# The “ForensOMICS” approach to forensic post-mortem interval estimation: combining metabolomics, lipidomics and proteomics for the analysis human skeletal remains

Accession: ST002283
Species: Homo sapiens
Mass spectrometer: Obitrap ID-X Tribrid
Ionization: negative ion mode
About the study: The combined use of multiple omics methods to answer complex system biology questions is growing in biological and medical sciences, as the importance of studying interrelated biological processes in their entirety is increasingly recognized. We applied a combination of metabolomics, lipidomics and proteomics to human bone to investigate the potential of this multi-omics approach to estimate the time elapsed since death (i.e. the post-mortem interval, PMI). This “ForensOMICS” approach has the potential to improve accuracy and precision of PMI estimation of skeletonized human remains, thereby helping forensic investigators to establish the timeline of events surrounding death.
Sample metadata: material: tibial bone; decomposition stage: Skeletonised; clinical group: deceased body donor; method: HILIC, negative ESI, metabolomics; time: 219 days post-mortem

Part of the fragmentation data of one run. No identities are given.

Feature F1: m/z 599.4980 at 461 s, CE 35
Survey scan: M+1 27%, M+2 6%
107.0885   347,
187.1192   334,
192.0245   303,
228.1114   321,
231.0959   279,
272.2198   327,
344.1207   387,
385.2446   338,
433.1184   291,
463.2711   999,
493.0311   404,
539.4634   739,
553.3221   840

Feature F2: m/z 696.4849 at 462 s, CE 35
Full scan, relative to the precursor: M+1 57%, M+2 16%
100.9329   714,
112.9850   35,
115.9199   569,
158.9745   999

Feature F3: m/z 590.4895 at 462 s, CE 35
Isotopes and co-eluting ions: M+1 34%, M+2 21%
87.8663   371,
91.0094   377,
110.0785   404,
118.9840   352,
127.0699   349,
186.1656   363,
203.8205   382,
257.9816   549,
292.3114   363,
390.2699   349,
413.6662   368,
554.5134   999,
590.4866   779

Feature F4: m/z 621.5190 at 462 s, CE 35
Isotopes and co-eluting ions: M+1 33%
84.0085   999,
103.9357   292,
210.0630   260,
218.9499   263,
223.1328   321,
239.0458   285,
246.9378   284,
247.9601   298,
304.2681   293,
320.7711   297,
351.1799   579,
533.3817   287,
536.5029   839

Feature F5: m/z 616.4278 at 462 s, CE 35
78.9182   178,
225.7634   21,
249.9814   25,
282.1356   24,
375.2374   176,
394.9340   23,
411.9548   21,
452.8246   25,
462.2845   129,
463.2616   25,
480.2948   999,
501.7271   24,
552.3340   48,
554.3121   74,
570.3442   464

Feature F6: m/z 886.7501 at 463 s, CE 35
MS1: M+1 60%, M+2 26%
95.1111   11,
96.9593   34,
100.9329   28,
112.9849   16,
115.9200   15,
158.9749   31,
209.8106   20,
300.2440   20,
420.0342   20,
518.8402   27,
531.4066   344,
611.9301   21,
649.9497   22,
886.7495   999

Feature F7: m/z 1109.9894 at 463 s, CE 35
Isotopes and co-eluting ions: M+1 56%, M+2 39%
173.0535   652,
180.1821   671,
180.8609   775,
241.2760   714,
308.0788   958,
495.0141   777,
572.4805   999,
641.9856   843

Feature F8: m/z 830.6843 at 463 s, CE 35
92.0840   151,
117.1316   266,
121.8873   196,
135.8923   252,
236.1037   404,
254.8864   315,
268.9008   298,
281.2472   734,
293.1743   348,
498.6960   321,
556.5248   330,
732.1694   336,
770.5670   999

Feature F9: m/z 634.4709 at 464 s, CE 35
78.9587   361,
96.9595   999,
107.0955   267,
224.9259   265,
251.0023   294,
438.0732   259,
464.3905   304,
598.5410   762

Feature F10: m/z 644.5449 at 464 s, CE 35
86.9237   57,
100.8918   49,
170.2020   53,
174.9553   82,
211.9305   50,
224.0683   53,
253.2525   82,
255.2309   65,
276.8526   52,
299.2580   152,
304.9118   109,
342.3007   65,
342.6896   57,
354.2984   85,
390.1320   56,
447.4411   54,
508.3262   168,
538.4605   250,
598.3739   254,
598.4280   529,
598.5391   999,
629.7986   55,
631.8813   67

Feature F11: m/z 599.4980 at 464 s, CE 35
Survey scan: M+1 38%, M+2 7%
191.9451   227,
215.8129   171,
225.8675   227,
241.8658   239,
243.8357   202,
463.2722   999,
539.4639   553,
553.3208   560

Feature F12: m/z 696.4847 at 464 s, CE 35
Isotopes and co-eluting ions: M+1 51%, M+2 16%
100.9329   756,
112.9849   27,
115.9199   545,
158.9745   999

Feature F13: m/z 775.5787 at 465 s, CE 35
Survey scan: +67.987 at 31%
93.0373   32,
144.0751   48,
168.0420   162,
170.9747   52,
188.8760   55,
208.9724   64,
285.0366   76,
354.9996   56,
399.2076   56,
548.5013   78,
599.4868   79,
717.5889   999,
767.1962   81

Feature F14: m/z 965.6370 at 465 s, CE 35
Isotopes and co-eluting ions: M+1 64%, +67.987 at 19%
97.0288   44,
103.0629   46,
122.9865   72,
195.2388   94,
261.8202   86,
269.2469   999,
297.8593   100,
397.1335   237,
431.9644   97,
649.3770   358,
667.3879   296,
919.6331   373

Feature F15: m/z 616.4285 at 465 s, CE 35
78.9182   187,
130.1352   27,
141.9152   27,
176.1304   28,
234.0228   27,
257.2205   30,
303.7922   27,
367.8535   29,
375.2374   168,
414.0952   26,
453.9183   31,
462.2838   125,
480.2948   999,
480.3342   43,
554.3078   36,
570.3450   620

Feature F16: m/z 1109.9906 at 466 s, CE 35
171.9984   551,
177.1295   673,
213.2725   641,
255.2319   633,
295.8927   635,
303.9571   668,
500.5769   683,
551.4351   692,
922.4095   999

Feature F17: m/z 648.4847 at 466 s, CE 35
89.9595   148,
110.9750   999,
146.1704   148,
242.7616   138,
258.0547   199,
288.7690   146,
300.8214   171,
372.3099   187,
400.4752   147,
409.0215   158,
468.8026   144,
480.2955   409,
495.7826   179,
581.6224   181,
612.3922   456,
612.5547   539

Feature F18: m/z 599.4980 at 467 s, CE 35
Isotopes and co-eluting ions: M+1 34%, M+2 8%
124.9459   289,
153.0217   563,
156.9862   337,
264.1343   350,
302.9137   307,
366.1697   303,
458.7598   365,
459.6787   290,
463.2718   999,
553.3208   495

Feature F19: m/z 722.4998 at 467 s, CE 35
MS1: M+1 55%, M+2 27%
98.8645   179,
100.9335   765,
101.9932   183,
115.9206   354,
158.9756   999,
409.9204   218,
422.3227   199,
569.1617   220,
614.5621   238

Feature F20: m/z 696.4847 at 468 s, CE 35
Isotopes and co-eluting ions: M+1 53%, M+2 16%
80.9769   24,
99.9252   27,
100.9329   862,
112.9849   33,
115.9200   552,
158.9745   999,
180.9087   29,
362.0998   26,
451.6779   28,
544.4577   24

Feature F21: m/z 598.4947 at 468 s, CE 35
91.0918   616,
170.9294   630,
192.8989   702,
546.1199   633,
598.4904   999

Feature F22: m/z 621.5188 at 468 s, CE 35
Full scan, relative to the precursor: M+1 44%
84.0085   999,
129.0659   431,
142.1149   442,
151.9307   488,
548.5172   588

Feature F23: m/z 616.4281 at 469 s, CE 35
78.9183   60,
88.8831   27,
219.8785   30,
375.2373   187,
462.2841   147,
480.2950   999,
554.3158   56,
570.3448   821,
614.6599   33

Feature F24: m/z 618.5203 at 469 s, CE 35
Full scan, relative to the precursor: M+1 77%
80.9161   318,
89.8657   315,
249.3042   338,
274.3271   349,
428.8614   345,
480.2948   591,
482.2973   999,
572.3447   967,
618.5227   736

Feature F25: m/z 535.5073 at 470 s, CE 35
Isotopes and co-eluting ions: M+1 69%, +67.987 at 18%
89.0238   349,
104.0536   113,
157.1226   171,
158.9755   106,
189.7711   93,
241.2154   146,
255.2328   257,
267.2321   128,
269.2471   217,
281.2465   180,
309.2692   122,
347.0425   109,
391.8220   101,
422.8349   125,
489.3612   136,
526.8580   120,
535.5073   999

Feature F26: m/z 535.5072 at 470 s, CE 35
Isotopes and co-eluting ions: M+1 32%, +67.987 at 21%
112.9847   864,
249.8187   618,
255.2308   948,
359.0950   999,
382.0553   779,
491.1944   771

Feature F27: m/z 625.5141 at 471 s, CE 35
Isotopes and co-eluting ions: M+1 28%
165.0677   174,
172.9787   169,
315.0613   235,
375.9622   168,
398.3715   181,
447.1574   246,
543.2812   166,
579.2532   239,
579.5159   999

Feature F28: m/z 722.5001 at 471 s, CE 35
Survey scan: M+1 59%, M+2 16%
84.0086   98,
100.9337   711,
101.0454   107,
115.9207   464,
149.0466   225,
158.9757   999,
209.2380   109,
343.3316   145,
426.0417   112,
567.7916   132

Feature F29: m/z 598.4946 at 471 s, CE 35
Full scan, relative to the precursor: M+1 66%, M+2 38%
109.8781   541,
126.1581   481,
127.8664   487,
184.9536   447,
286.1700   450,
310.9972   476,
379.8643   501,
464.2737   939,
469.3031   542,
554.3232   700,
554.3672   999

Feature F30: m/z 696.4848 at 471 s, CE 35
100.9328   417,
102.9893   154,
112.9847   999,
115.9199   201,
118.1568   174,
123.0604   153,
137.8900   134,
158.9746   487,
280.0175   143,
322.7319   151,
441.8076   142,
655.5718   190
